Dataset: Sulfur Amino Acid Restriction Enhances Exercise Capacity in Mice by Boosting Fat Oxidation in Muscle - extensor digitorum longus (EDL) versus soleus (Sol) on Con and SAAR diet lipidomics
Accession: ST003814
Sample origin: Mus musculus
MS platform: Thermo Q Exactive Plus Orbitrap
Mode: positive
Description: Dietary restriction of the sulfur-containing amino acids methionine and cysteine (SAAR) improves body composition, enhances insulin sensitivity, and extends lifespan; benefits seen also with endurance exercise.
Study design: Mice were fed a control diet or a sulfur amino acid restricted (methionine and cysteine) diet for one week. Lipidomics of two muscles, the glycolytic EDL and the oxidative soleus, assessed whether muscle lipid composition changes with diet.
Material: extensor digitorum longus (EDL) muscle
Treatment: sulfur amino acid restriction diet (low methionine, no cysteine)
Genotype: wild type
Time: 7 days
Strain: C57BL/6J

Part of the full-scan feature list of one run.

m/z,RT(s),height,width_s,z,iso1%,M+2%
818.567,948,2.7e5,6,-,-,-
283.175,948,2.6e5,105,-,-,-
822.642,950,1.6e6,11,1,51,-
667.612,950,8.8e5,41,-,-,-
964.781,950,7.0e5,13,1,57,-
311.258,950,4.2e5,11,-,-,-
684.640,950,3.5e5,14,-,-,-
637.624,950,3.4e5,81,-,-,-
893.697,950,2.7e5,10,-,-,-
807.624,950,2.5e5,13,-,-,-
438.379,950,2.2e5,284,-,-,-
790.631,951,1.0e6,8,1,58,-
702.320,951,7.6e5,13,1,29,-
282.279,951,6.4e5,14,-,-,-
642.517,951,4.3e5,7,-,-,-
310.310,951,4.2e5,22,-,-,-
718.646,951,3.5e5,13,-,-,-
732.556,951,3.1e5,8,-,-,-
264.268,951,2.7e5,10,-,-,-
495.441,951,2.7e5,13,-,-,-
826.676,952,1.7e6,13,1,65,18
580.566,952,1.7e6,10,1,42,-
562.556,952,6.6e5,11,1,33,-
572.525,952,6.4e5,11,1,42,-
963.906,952,5.0e5,224,-,-,-
699.603,952,4.6e5,129,-,-,-
454.367,952,4.1e5,8,-,-,-
714.659,952,3.5e5,113,-,-,-
918.738,952,3.2e5,14,1,55,-
810.600,952,3.1e5,10,-,-,-
786.601,952,3.0e5,20,-,-,-
385.273,952,2.3e5,10,-,-,-
385.329,952,2.1e5,81,-,-,-
844.644,954,1.7e6,10,1,63,20
740.619,954,1.3e6,10,1,42,11
686.571,954,7.2e5,7,1,43,-
779.443,954,5.4e5,15,-,-,-
828.649,954,4.3e5,8,1,66,-
808.666,954,3.3e5,11,-,-,-
539.446,954,2.9e5,8,1,43,-
739.703,954,2.9e5,56,-,-,-
708.577,954,2.6e5,29,-,-,-
684.576,954,2.6e5,8,-,-,-
934.735,954,2.4e5,34,1,83,-
754.718,954,2.2e5,13,-,-,-
948.786,954,2.1e5,13,-,-,-
277.179,954,2.0e5,167,-,-,-
652.672,955,1.8e6,13,1,47,11
575.504,955,1.3e6,13,1,41,-
638.656,955,9.9e5,14,1,40,-
666.686,955,9.7e5,13,1,47,-
638.572,955,7.1e5,10,1,37,-
593.514,955,5.1e5,10,1,35,-
849.599,955,4.9e5,10,-,-,-
568.566,955,4.7e5,18,1,45,-
944.755,955,3.8e5,15,1,64,-
624.520,955,3.6e5,11,-,-,-
688.634,955,2.9e5,137,-,-,-
692.618,957,1.2e6,11,1,44,-
337.273,957,9.2e5,17,1,23,-
664.671,957,5.3e5,11,1,39,-
802.572,957,3.9e5,10,1,47,-
639.496,957,2.8e5,10,-,-,-
846.729,957,2.4e5,42,-,-,-
430.376,957,2.2e5,22,-,-,-
780.589,958,1.8e6,17,1,53,-
715.548,958,3.4e5,22,1,68,-
838.629,958,2.6e5,13,1,60,-
537.488,958,2.5e5,13,-,-,-
694.707,958,2.3e5,10,-,-,-
539.503,958,2.2e5,18,-,-,-
689.511,959,1.5e6,8,1,42,-
710.592,959,1.3e6,27,1,50,26
480.514,959,8.2e5,8,1,33,-
465.265,959,6.4e5,14,-,-,-
790.687,959,5.0e5,11,-,-,-
493.498,959,3.8e5,20,-,-,-
743.677,959,3.8e5,41,-,-,-
848.656,959,3.4e5,6,-,-,-
814.284,959,2.8e5,7,-,-,-
658.625,959,2.7e5,46,1,48,-
740.705,959,2.2e5,25,-,-,-
714.588,959,2.1e5,13,-,-,-
707.405,959,2.0e5,20,-,-,-
806.647,961,8.5e5,11,1,47,-
677.469,961,7.0e5,10,1,48,-
766.634,961,6.6e5,8,1,47,-
515.338,961,5.0e5,14,1,38,-
507.441,961,4.8e5,8,-,-,-
734.738,961,3.1e5,13,1,50,-
479.482,961,2.7e5,20,-,-,-
782.605,961,2.5e5,11,-,-,-
667.530,961,2.3e5,7,-,-,-
734.572,962,4.6e5,11,1,53,-
804.816,962,2.5e5,18,1,74,-
766.655,962,2.3e5,10,-,-,-
833.710,962,2.1e5,10,-,-,-
826.572,964,1.0e6,11,1,47,-
665.511,964,9.8e5,10,1,47,-
598.541,964,8.6e5,11,1,39,-
